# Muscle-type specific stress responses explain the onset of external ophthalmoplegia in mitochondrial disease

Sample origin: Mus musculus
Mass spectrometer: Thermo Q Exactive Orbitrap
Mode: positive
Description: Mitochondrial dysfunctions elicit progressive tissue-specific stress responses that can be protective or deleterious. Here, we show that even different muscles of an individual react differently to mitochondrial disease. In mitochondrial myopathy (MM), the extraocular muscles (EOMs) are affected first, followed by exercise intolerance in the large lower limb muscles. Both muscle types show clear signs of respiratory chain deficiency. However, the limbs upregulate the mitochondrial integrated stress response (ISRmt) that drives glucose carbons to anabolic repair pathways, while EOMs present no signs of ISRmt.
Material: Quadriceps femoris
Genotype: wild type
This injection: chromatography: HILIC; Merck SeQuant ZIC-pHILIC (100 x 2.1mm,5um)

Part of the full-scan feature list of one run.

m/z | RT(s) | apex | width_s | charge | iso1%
378.265 | 111 | 2.6e5 | 9 | - | -
449.287 | 111 | 2.4e5 | 6 | - | -
400.342 | 111 | 2.3e5 | 7 | - | -
370.270 | 111 | 2.2e5 | 10 | - | -
421.310 | 111 | 2.0e5 | 12 | - | -
512.416 | 111 | 1.9e5 | 5 | - | -
369.300 | 111 | 1.9e5 | 8 | - | -
510.318 | 111 | 1.9e5 | 7 | - | -
329.243 | 112 | 2.2e6 | 13 | 1 | 21
355.368 | 112 | 2.1e6 | 17 | 1 | 27
327.290 | 112 | 1.7e6 | 13 | 1 | 23
263.237 | 112 | 1.7e6 | 14 | - | -
360.324 | 112 | 1.3e6 | 16 | 1 | 27
342.238 | 112 | 1.0e6 | 12 | - | -
430.244 | 112 | 8.6e5 | 19 | - | -
585.375 | 112 | 8.4e5 | 14 | 1 | 35
444.332 | 112 | 8.1e5 | 17 | 1 | 24
341.305 | 112 | 7.1e5 | 17 | - | -
408.308 | 112 | 6.4e5 | 14 | - | -
455.334 | 112 | 6.2e5 | 12 | - | -
425.288 | 112 | 6.2e5 | 19 | - | -
366.373 | 112 | 6.0e5 | 14 | - | -
334.311 | 112 | 5.7e5 | 14 | - | -
636.593 | 112 | 5.6e5 | 12 | 1 | 63
341.269 | 112 | 5.0e5 | 14 | - | -
390.312 | 112 | 4.9e5 | 9 | - | -
349.272 | 112 | 4.7e5 | 15 | - | -
468.441 | 112 | 4.5e5 | 13 | - | -
526.313 | 112 | 4.2e5 | 13 | - | -
462.147 | 112 | 3.9e5 | 12 | - | -
354.337 | 112 | 3.7e5 | 13 | - | -
303.232 | 112 | 3.7e5 | 8 | - | -
315.227 | 112 | 3.6e5 | 9 | - | -
659.519 | 112 | 3.6e5 | 13 | - | -
383.215 | 112 | 3.3e5 | 17 | - | -
311.314 | 112 | 3.1e5 | 13 | - | -
351.289 | 112 | 3.0e5 | 9 | - | -
742.636 | 112 | 2.9e5 | 8 | - | -
485.288 | 112 | 2.7e5 | 7 | - | -
365.267 | 112 | 2.7e5 | 13 | - | -
419.315 | 112 | 2.6e5 | 8 | - | -
309.279 | 112 | 2.6e5 | 8 | - | -
579.433 | 112 | 2.6e5 | 10 | - | -
392.310 | 112 | 2.6e5 | 10 | - | -
407.176 | 112 | 2.6e5 | 14 | - | -
531.408 | 112 | 2.5e5 | 10 | - | -
622.313 | 112 | 2.3e5 | 11 | - | -
379.283 | 112 | 2.2e5 | 12 | - | -
718.632 | 112 | 2.1e5 | 7 | - | -
567.364 | 112 | 2.1e5 | 12 | - | -
250.191 | 112 | 2.1e5 | 10 | - | -
713.422 | 112 | 1.8e5 | 9 | - | -
614.484 | 112 | 1.8e5 | 7 | - | -
442.316 | 112 | 1.7e5 | 5 | - | -
557.451 | 112 | 1.7e5 | 6 | - | -
310.246 | 112 | 1.6e5 | 6 | - | -
675.676 | 113 | 2.7e6 | 10 | 1 | 45
376.342 | 113 | 2.2e6 | 16 | - | -
253.253 | 113 | 1.8e6 | 12 | 1 | 19
343.222 | 113 | 1.6e6 | 16 | 1 | 21
359.316 | 113 | 1.6e6 | 17 | - | -
285.243 | 113 | 1.4e6 | 10 | - | -
434.290 | 113 | 1.4e6 | 14 | 1 | 28
344.316 | 113 | 1.3e6 | 16 | 1 | 26
345.237 | 113 | 1.3e6 | 15 | - | -
355.284 | 113 | 8.7e5 | 15 | - | -
330.300 | 113 | 8.0e5 | 16 | - | -
450.379 | 113 | 7.6e5 | 15 | - | -
323.258 | 113 | 7.6e5 | 14 | - | -
325.140 | 113 | 7.0e5 | 15 | - | -
245.226 | 113 | 5.8e5 | 10 | - | -
399.251 | 113 | 5.1e5 | 15 | - | -
337.274 | 113 | 4.3e5 | 16 | - | -
482.405 | 113 | 4.3e5 | 16 | - | -
215.143 | 113 | 4.2e5 | 33 | - | -
526.431 | 113 | 4.1e5 | 13 | - | -
343.284 | 113 | 4.1e5 | 14 | - | -
386.326 | 113 | 4.0e5 | 16 | - | -
325.274 | 113 | 3.7e5 | 13 | - | -
372.311 | 113 | 3.5e5 | 9 | - | -
173.133 | 113 | 3.5e5 | 13 | - | -
349.236 | 113 | 3.4e5 | 8 | - | -
482.324 | 113 | 3.1e5 | 13 | - | -
235.242 | 113 | 2.9e5 | 9 | - | -
476.321 | 113 | 2.9e5 | 10 | - | -
372.347 | 113 | 2.8e5 | 14 | - | -
480.309 | 113 | 2.5e5 | 8 | - | -
472.291 | 113 | 2.3e5 | 8 | - | -
469.176 | 113 | 2.1e5 | 12 | - | -
322.274 | 113 | 1.7e5 | 8 | - | -
313.274 | 114 | 2.5e6 | 15 | 1 | 18
459.247 | 114 | 1.9e6 | 20 | 1 | 29
352.321 | 114 | 1.2e6 | 16 | - | -
311.258 | 114 | 1.1e6 | 16 | 1 | 21
283.263 | 114 | 9.7e5 | 16 | 1 | 24
381.202 | 114 | 6.8e5 | 20 | - | -
354.270 | 114 | 4.8e5 | 21 | - | -
439.246 | 114 | 4.4e5 | 10 | - | -
376.318 | 114 | 4.1e5 | 10 | - | -
446.348 | 114 | 3.6e5 | 13 | - | -
451.304 | 114 | 3.5e5 | 12 | - | -
149.024 | 114 | 3.2e5 | 19 | - | -
342.264 | 114 | 3.0e5 | 15 | - | -
335.256 | 114 | 2.8e5 | 12 | - | -
424.363 | 114 | 2.7e5 | 8 | - | -
265.253 | 114 | 2.5e5 | 14 | - | -
437.252 | 114 | 2.0e5 | 7 | - | -
55.054 | 114 | 1.9e5 | 8 | - | -
416.228 | 115 | 1.7e6 | 14 | - | -
302.215 | 115 | 1.0e6 | 12 | - | -
329.269 | 115 | 9.8e5 | 15 | - | -
309.242 | 115 | 9.3e5 | 16 | - | -
373.295 | 115 | 6.5e5 | 14 | - | -
395.277 | 115 | 6.1e5 | 19 | - | -
302.269 | 115 | 6.0e5 | 14 | - | -
105.069 | 115 | 5.3e5 | 10 | - | -
235.206 | 115 | 4.2e5 | 13 | - | -
225.221 | 115 | 4.2e5 | 10 | - | -
394.353 | 115 | 4.0e5 | 15 | - | -
203.143 | 115 | 3.9e5 | 29 | - | -
264.240 | 115 | 3.6e5 | 9 | - | -
159.077 | 115 | 3.2e5 | 15 | - | -
372.274 | 115 | 3.1e5 | 15 | - | -
357.300 | 115 | 2.7e5 | 12 | - | -
329.211 | 115 | 2.5e5 | 12 | - | -
496.304 | 115 | 2.3e5 | 10 | - | -
259.169 | 115 | 2.3e5 | 10 | - | -
331.284 | 117 | 2.7e6 | 15 | - | -
279.232 | 117 | 2.2e6 | 14 | 1 | 19
335.220 | 117 | 2.2e6 | 15 | 1 | 19
253.216 | 117 | 2.0e6 | 13 | 1 | 17
310.311 | 117 | 1.4e6 | 17 | - | -
339.154 | 117 | 1.2e6 | 9 | - | -
390.323 | 117 | 1.1e6 | 14 | - | -
307.226 | 117 | 1.0e6 | 17 | - | -
317.207 | 117 | 9.0e5 | 8 | - | -
462.343 | 117 | 9.0e5 | 16 | 1 | 42
327.253 | 117 | 7.9e5 | 14 | - | -
319.225 | 117 | 7.9e5 | 15 | - | -
282.279 | 117 | 7.8e5 | 20 | - | -
358.295 | 117 | 7.1e5 | 14 | - | -
344.280 | 117 | 6.7e5 | 15 | - | -
377.346 | 117 | 6.2e5 | 15 | - | -
332.279 | 117 | 6.2e5 | 13 | - | -
316.248 | 117 | 6.1e5 | 13 | - | -
346.295 | 117 | 5.7e5 | 19 | - | -
267.232 | 117 | 5.6e5 | 16 | - | -
386.197 | 117 | 5.4e5 | 20 | - | -
331.248 | 117 | 5.3e5 | 13 | - | -
333.204 | 117 | 5.0e5 | 19 | - | -
423.275 | 117 | 5.0e5 | 14 | - | -
357.311 | 117 | 4.8e5 | 14 | - | -
255.232 | 117 | 4.8e5 | 10 | - | -
357.169 | 117 | 4.1e5 | 13 | - | -
351.252 | 117 | 3.3e5 | 12 | - | -
396.332 | 117 | 3.1e5 | 15 | - | -
437.266 | 117 | 2.8e5 | 13 | - | -
286.246 | 117 | 2.8e5 | 9 | - | -
484.385 | 117 | 2.8e5 | 8 | - | -
415.342 | 117 | 2.8e5 | 9 | - | -
57.070 | 117 | 2.2e5 | 9 | - | -
468.390 | 117 | 2.2e5 | 10 | - | -
403.305 | 117 | 2.1e5 | 8 | - | -
363.251 | 117 | 2.0e5 | 10 | - | -
285.206 | 118 | 2.7e6 | 10 | 1 | 17
302.233 | 118 | 2.4e6 | 13 | - | -
267.196 | 118 | 2.1e6 | 13 | 1 | 21
277.216 | 118 | 1.8e6 | 13 | 1 | 23
311.222 | 118 | 1.7e6 | 15 | 1 | 20
337.235 | 118 | 1.4e6 | 15 | - | -
315.253 | 118 | 1.4e6 | 13 | 1 | 20
307.189 | 118 | 1.1e6 | 14 | - | -
344.243 | 118 | 9.9e5 | 13 | - | -
325.237 | 118 | 8.5e5 | 19 | - | -
299.222 | 118 | 7.9e5 | 14 | - | -
358.259 | 118 | 6.1e5 | 17 | - | -
420.332 | 118 | 5.0e5 | 15 | - | -
279.194 | 118 | 4.8e5 | 20 | - | -
352.247 | 118 | 4.3e5 | 15 | - | -
341.232 | 118 | 3.8e5 | 19 | - | -
318.301 | 118 | 3.7e5 | 13 | - | -
549.330 | 118 | 3.6e5 | 12 | - | -
427.305 | 118 | 3.5e5 | 13 | - | -
445.316 | 118 | 3.3e5 | 13 | - | -
309.206 | 119 | 1.9e6 | 15 | - | -
314.269 | 119 | 1.4e6 | 17 | 1 | 24
339.251 | 119 | 9.8e5 | 14 | - | -
328.248 | 119 | 8.0e5 | 14 | - | -
281.211 | 119 | 7.4e5 | 15 | - | -
296.258 | 119 | 5.9e5 | 19 | - | -
404.228 | 119 | 5.8e5 | 13 | - | -
353.230 | 119 | 5.8e5 | 22 | - | -
315.196 | 119 | 5.6e5 | 17 | - | -
338.142 | 119 | 5.6e5 | 8 | - | -
311.185 | 119 | 4.9e5 | 12 | - | -
343.248 | 119 | 4.7e5 | 16 | - | -
327.217 | 119 | 4.6e5 | 12 | - | -
339.217 | 119 | 4.6e5 | 16 | - | -
303.217 | 119 | 4.4e5 | 8 | - | -
329.232 | 119 | 4.3e5 | 9 | - | -
